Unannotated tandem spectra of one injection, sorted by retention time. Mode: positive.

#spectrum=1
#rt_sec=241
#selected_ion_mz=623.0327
97.064|4
125.991|5
197.079|5
237.110|6
245.935|5
279.114|5
289.946|4
295.149|6
309.161|5
311.947|7
323.146|6
329.961|5
331.951|4
337.165|4
349.966|4
351.959|7
373.964|6
393.970|21
413.979|15
415.976|11
455.992|16
475.990|16
477.988|25
496.000|5
540.007|83
541.009|14
558.017|25
559.023|6
602.029|5
623.031|100

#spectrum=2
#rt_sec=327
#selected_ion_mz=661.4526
95.085|12
97.064|13
123.042|12
123.079|10
130.051|20
133.100|10
137.056|9
147.077|27
151.075|10
181.082|8
183.079|12
185.091|11
195.100|9
197.082|8
214.118|30
232.129|100
233.129|10
237.108|7
267.122|9
285.259|9
293.137|8
303.269|79
304.271|20
323.154|7
329.156|11
331.299|24
341.152|9
341.281|7
345.155|8
359.295|29
360.296|14
402.337|40
403.334|18
430.332|22
515.381|11
661.456|16

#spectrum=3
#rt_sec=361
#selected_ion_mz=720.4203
123.044|1
123.079|1
135.115|1
137.056|1
139.076|1
175.113|1
179.106|1
181.085|1
183.062|1
193.084|1
195.097|1
197.079|2
209.078|1
211.093|2
221.114|1
237.111|1
255.122|1
271.115|1
295.153|1
311.151|1
323.147|1
329.156|1
339.145|1
353.195|1
381.157|1
381.185|1
383.166|1
385.183|2
387.206|1
399.202|1
403.194|1
415.192|1
417.207|1
593.321|2
718.429|2
720.420|100

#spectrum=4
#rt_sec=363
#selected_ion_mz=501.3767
97.064|4
99.046|3
109.063|3
109.099|7
121.100|3
123.040|16
123.081|5
125.059|7
137.057|7
138.062|4
139.075|4
163.073|5
165.052|3
165.087|4
179.065|4
179.108|5
181.083|8
193.080|3
195.098|8
197.081|6
207.096|3
209.078|10
221.114|4
223.095|5
237.107|13
238.108|4
239.086|4
251.096|3
253.103|5
253.140|4
255.122|6
283.115|5
293.137|3
295.152|6
311.147|4
501.376|100

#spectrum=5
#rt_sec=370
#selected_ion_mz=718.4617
123.042|1
123.081|1
137.056|1
181.083|1
195.101|1
197.077|1
209.079|1
211.094|1
223.094|1
237.110|1
267.123|1
311.149|1
329.157|1
341.160|1
343.175|1
350.195|1
364.209|1
365.209|1
385.185|1
387.198|1
401.181|1
591.356|3
592.360|1
718.461|100

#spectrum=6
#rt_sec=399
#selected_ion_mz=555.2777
97.064|20
121.063|19
123.041|100
125.020|16
137.057|53
165.051|24
177.089|16
179.104|18
181.083|44
193.081|27
195.098|42
197.080|27
209.079|44
223.092|28
235.133|16
237.108|45
251.129|28
253.106|18
253.138|16
255.119|17
267.120|25
269.137|17
293.138|19
295.115|17
295.152|35
297.131|14
307.150|17
309.131|27
311.146|23
311.299|16
313.159|24
353.161|16
365.196|18
427.226|15
553.262|15
555.276|15

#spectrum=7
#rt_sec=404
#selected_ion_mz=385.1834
109.064|14
121.061|61
121.101|7
123.041|100
123.081|25
125.021|12
133.103|9
137.056|20
137.094|13
138.063|12
139.074|12
165.052|17
177.089|20
179.066|18
179.107|9
181.082|53
183.065|60
193.085|7
195.062|14
195.099|9
197.079|30
209.078|13
223.097|12
225.078|8
235.130|12
237.112|10
251.125|13
253.102|17
255.123|100
256.123|12
295.112|8
295.152|12
309.175|8
313.158|8
383.200|13
385.187|13

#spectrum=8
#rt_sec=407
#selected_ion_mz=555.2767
121.061|19
123.041|100
123.080|19
137.057|52
165.054|19
165.086|18
179.068|30
181.083|57
193.083|29
195.099|38
197.080|22
209.079|36
211.095|19
223.095|27
235.131|19
237.109|63
239.088|27
251.128|26
253.103|25
253.144|18
267.120|21
277.139|18
283.116|19
293.132|17
295.119|19
295.153|34
307.153|18
309.130|23
309.163|23
311.145|22
313.161|17
329.159|21
351.178|20
367.180|17
553.295|20
555.279|21

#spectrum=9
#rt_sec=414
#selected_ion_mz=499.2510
121.060|23
123.041|100
123.078|20
137.057|70
165.050|19
177.090|42
179.066|30
179.104|24
181.084|76
183.063|20
193.083|32
195.097|60
197.078|50
209.077|52
211.092|27
221.116|30
223.095|49
235.097|21
235.131|44
237.109|59
239.126|34
251.088|21
251.126|44
253.106|35
255.119|80
267.121|34
283.117|24
293.137|29
295.150|32
297.133|25
309.168|32
311.151|23
325.162|25
367.172|22
369.190|45
497.251|28

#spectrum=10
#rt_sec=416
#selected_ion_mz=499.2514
121.061|32
123.041|100
123.079|15
124.049|14
125.020|16
137.055|35
138.063|14
164.079|15
165.051|13
177.089|28
179.066|27
179.106|16
181.084|52
183.064|14
193.087|15
195.101|39
197.078|34
209.081|35
221.114|13
223.091|24
235.130|28
237.110|69
239.124|13
251.125|22
253.104|23
255.120|24
267.119|18
269.138|17
277.142|14
295.152|31
307.154|15
309.168|17
367.172|17
497.229|18
497.274|36
499.250|21

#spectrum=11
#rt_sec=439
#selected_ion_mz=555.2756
121.063|17
123.040|100
137.055|43
153.052|17
164.081|17
165.051|22
177.087|21
179.068|29
179.104|17
181.082|79
183.061|17
193.083|39
195.098|37
197.079|21
207.105|19
209.076|35
221.116|17
223.096|21
235.129|19
237.109|49
239.088|21
249.107|18
251.086|17
251.124|32
253.103|21
255.120|28
267.117|20
279.119|17
295.114|26
295.152|29
309.127|27
309.164|25
311.146|22
313.165|22
365.194|17
553.261|18

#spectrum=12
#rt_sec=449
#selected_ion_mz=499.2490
121.063|26
123.040|100
124.044|16
137.056|41
163.072|38
179.066|28
179.104|27
181.083|79
183.061|42
193.082|52
195.098|44
197.080|41
209.077|25
221.114|23
223.095|50
235.131|18
237.109|67
239.088|16
239.125|21
251.088|21
251.127|36
253.103|23
253.144|21
255.121|70
267.118|22
269.135|16
293.134|18
295.150|37
307.150|25
309.165|23
311.147|22
325.160|19
367.174|20
497.233|24
497.267|26
499.251|18

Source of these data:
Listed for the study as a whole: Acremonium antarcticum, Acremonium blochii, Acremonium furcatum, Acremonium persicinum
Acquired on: impact HD
Preparation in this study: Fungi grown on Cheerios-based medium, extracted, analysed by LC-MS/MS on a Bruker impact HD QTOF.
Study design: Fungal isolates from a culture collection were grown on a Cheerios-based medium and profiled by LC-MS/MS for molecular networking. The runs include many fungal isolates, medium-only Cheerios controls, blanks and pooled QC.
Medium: Cheerios-based medium
Method: LC-MS/MS, Bruker impact HD
Dataset: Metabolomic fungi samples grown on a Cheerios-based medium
